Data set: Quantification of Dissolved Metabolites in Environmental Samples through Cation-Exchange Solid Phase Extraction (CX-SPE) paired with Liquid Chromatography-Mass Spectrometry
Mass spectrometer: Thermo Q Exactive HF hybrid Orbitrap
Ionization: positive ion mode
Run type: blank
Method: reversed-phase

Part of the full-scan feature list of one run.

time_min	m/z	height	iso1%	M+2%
8.12	142.034	1.4e5	-	-
8.12	188.563	4.5e5	-	-
8.12	231.138	1.8e5	-	-
8.13	255.102	5.5e5	19	-
8.13	217.162	2.2e5	17	-
8.13	124.041	1.2e5	-	-
8.13	217.573	8.3e4	-	-
8.13	263.164	1.4e5	-	-
8.13	225.543	1.2e5	-	-
8.13	279.105	1.0e5	-	-
8.15	245.117	5.1e5	17	-
8.15	278.175	3.5e5	20	-
8.15	271.133	2.7e5	20	-
8.15	251.164	1.1e5	-	-
8.15	212.581	1.0e5	-	-
8.15	447.347	8.2e4	-	-
8.15	275.128	4.0e5	14	-
8.15	220.596	3.1e5	31	-
8.16	279.159	1.8e5	22	-
8.16	263.128	1.5e5	-	-
8.16	175.112	1.4e5	-	-
8.17	285.149	1.5e5	-	-
8.17	208.170	1.2e5	-	-
8.18	188.563	4.3e5	-	-
8.18	284.222	1.1e5	-	-
8.18	315.149	9.4e4	-	-
8.19	267.138	3.2e5	19	-
8.19	239.164	2.7e5	15	-
8.19	201.091	1.8e5	-	-
8.19	256.191	1.1e5	-	-
8.19	274.217	9.1e4	-	-
8.19	237.131	3.5e5	15	-
8.20	191.107	4.0e5	14	-
8.20	468.184	1.8e5	-	-
8.20	433.147	1.6e5	37	-
8.20	217.089	1.5e5	-	-
8.21	187.546	1.6e5	-	-
8.22	266.212	1.5e5	-	-
8.22	284.128	1.6e5	20	-
8.22	423.126	9.9e4	-	-
8.23	440.153	2.2e5	35	-
8.23	200.570	1.6e5	-	-
8.23	305.175	1.5e5	-	-
8.23	181.090	1.3e5	-	-
8.23	221.084	1.1e5	-	-
8.23	163.133	8.7e4	-	-
8.23	309.112	8.4e4	-	-
8.23	297.112	4.6e5	20	-
8.23	188.563	4.5e5	-	-
8.23	279.102	3.8e5	19	-
8.23	251.107	1.5e5	-	-
8.23	257.081	1.3e5	-	-
8.23	350.142	1.1e5	-	-
8.24	229.573	1.1e5	-	-
8.25	239.110	1.4e5	-	-
8.26	269.118	1.3e5	-	-
8.27	323.204	4.0e5	19	-
8.27	233.154	1.7e5	-	-
8.28	235.169	2.1e5	-	-
8.29	223.112	1.9e5	-	-
8.29	124.042	1.0e5	-	-
8.29	223.163	9.6e4	-	-
8.29	448.248	8.2e4	-	-
8.30	209.096	3.0e5	16	-
8.30	319.133	2.5e5	30	-
8.30	287.106	1.2e5	-	-
8.31	316.154	2.1e5	24	-
8.32	245.154	1.3e5	-	-
8.32	300.159	1.2e5	-	-
8.32	337.220	1.1e5	-	-
8.32	241.162	1.7e5	-	-
8.32	188.055	1.4e5	27	-
8.33	189.091	2.5e5	15	-
8.33	208.568	1.8e5	22	-
8.33	272.128	1.1e5	-	-
8.34	261.112	1.4e5	-	-
8.34	346.202	8.1e4	-	-
8.34	217.089	1.4e5	-	-
8.34	460.194	8.6e4	-	-
8.35	281.117	1.8e5	-	-
8.35	243.102	1.6e5	-	-
8.35	301.144	1.6e5	23	-
8.35	251.147	1.4e5	-	-
8.35	257.168	1.0e5	-	-
8.35	109.023	3.6e5	-	-
8.35	243.138	1.6e5	-	-
8.37	275.164	3.3e5	-	-
8.37	440.153	3.4e5	25	-
8.37	423.126	1.5e5	33	-
8.37	420.165	1.2e5	-	-
8.39	124.041	1.3e5	-	-
8.39	397.090	1.1e5	-	-
8.39	247.097	8.7e4	-	-
8.40	392.134	2.6e5	21	-
8.40	208.558	2.2e5	-	-
8.40	271.133	1.8e5	20	-
8.40	316.191	9.5e4	-	-
8.40	302.119	8.9e4	-	-
8.40	299.143	2.6e5	14	-
8.40	261.092	2.1e5	-	-
8.40	221.085	2.1e5	-	-
8.40	192.583	1.8e5	-	-
8.40	201.570	1.1e5	-	-
8.40	267.138	9.4e4	-	-
8.41	265.180	2.3e5	-	-
8.41	364.089	2.1e5	-	-
8.41	280.137	1.8e5	-	-
8.41	180.059	1.3e5	-	-
8.41	293.157	9.7e4	-	-
8.41	338.215	9.1e4	-	-
8.41	251.074	3.4e5	16	-
8.41	305.117	2.2e5	24	-
8.42	124.041	1.1e5	-	-
8.42	272.128	9.0e4	-	-
8.42	179.107	2.7e5	12	-
8.42	99.532	9.4e4	-	-
8.43	253.089	9.6e4	-	-
8.43	315.159	9.1e4	-	-
8.44	255.105	2.0e5	-	-
8.44	263.147	1.7e5	-	-
8.44	241.086	1.2e5	-	-
8.44	193.159	1.0e5	-	-
8.46	273.254	2.9e5	-	-
8.46	229.199	2.8e5	-	-
8.46	250.178	2.4e5	-	-
8.46	305.175	2.1e5	21	-
8.46	203.060	1.8e5	-	-
8.46	322.201	1.4e5	-	-
8.46	285.112	1.4e5	-	-
8.46	211.169	1.1e5	-	-
8.47	252.243	1.3e5	-	-
8.47	215.576	1.3e5	30	-
8.47	314.175	2.2e5	25	-
8.47	291.099	1.6e5	19	-
8.47	98.995	1.1e5	-	-
8.49	211.075	4.8e5	15	-
8.49	245.117	2.6e5	18	-
8.49	285.149	2.1e5	25	-
8.49	319.133	1.1e5	-	-
8.50	201.127	1.7e5	-	-
8.51	281.117	1.9e5	-	-
8.51	184.003	1.4e5	-	-
8.51	253.086	1.4e5	-	-
8.51	470.233	9.4e4	-	-
8.52	331.133	1.3e5	-	-
8.53	105.034	1.5e5	-	-
8.53	297.112	1.4e5	22	-
8.53	188.055	1.2e5	-	-
8.53	221.117	1.1e5	-	-
8.53	412.176	8.3e4	-	-
8.54	172.170	2.8e5	13	-
8.54	225.091	1.1e5	-	-
8.55	208.568	1.5e5	-	-
8.55	275.201	1.4e5	-	-
8.56	191.107	2.5e5	13	-
8.57	259.075	8.3e4	-	-
8.58	284.041	3.4e5	15	-
8.58	246.149	1.4e5	-	-
8.59	239.074	8.1e4	-	-
8.60	188.563	4.2e5	-	-
8.60	376.270	2.1e5	-	-
8.61	311.185	5.2e5	18	-
8.61	273.149	1.3e5	-	-
8.61	277.216	9.2e4	-	-
8.61	247.133	2.6e5	17	-
8.61	295.227	1.7e5	21	-
8.61	287.164	1.4e5	25	-
8.61	279.102	1.3e5	22	-
8.62	217.122	1.8e5	-	-
8.62	271.003	1.3e5	-	-
8.63	369.145	1.0e5	-	-
8.64	259.133	3.4e5	18	-
8.64	124.041	1.2e5	-	-
8.66	337.220	1.4e5	-	-
8.66	450.140	2.8e5	30	-
8.66	478.171	1.5e5	-	-
8.67	291.136	3.2e5	26	-
8.67	167.999	1.1e5	-	-
8.67	301.144	1.1e5	-	-
8.67	455.095	8.8e4	-	-
8.67	188.563	4.0e5	-	-
8.69	278.212	9.8e4	-	-
8.69	253.122	1.3e5	-	-
8.69	239.097	8.2e4	-	-
8.70	211.169	2.0e5	-	-
8.70	277.143	8.6e4	-	-
8.70	277.180	2.5e5	-	-
8.70	219.607	1.8e5	27	-
8.70	281.175	1.5e5	-	-
8.70	273.185	1.2e5	-	-
8.70	199.094	1.1e5	-	-
8.70	327.123	9.8e4	-	-
8.71	93.022	1.0e5	-	-
8.72	197.060	3.3e5	26	-
8.72	209.060	2.6e5	-	-
8.72	180.066	2.2e5	16	-
8.72	229.081	1.5e5	23	-
8.72	318.110	1.5e5	-	-
8.72	294.595	1.4e5	-	-
8.72	547.143	1.3e5	-	-
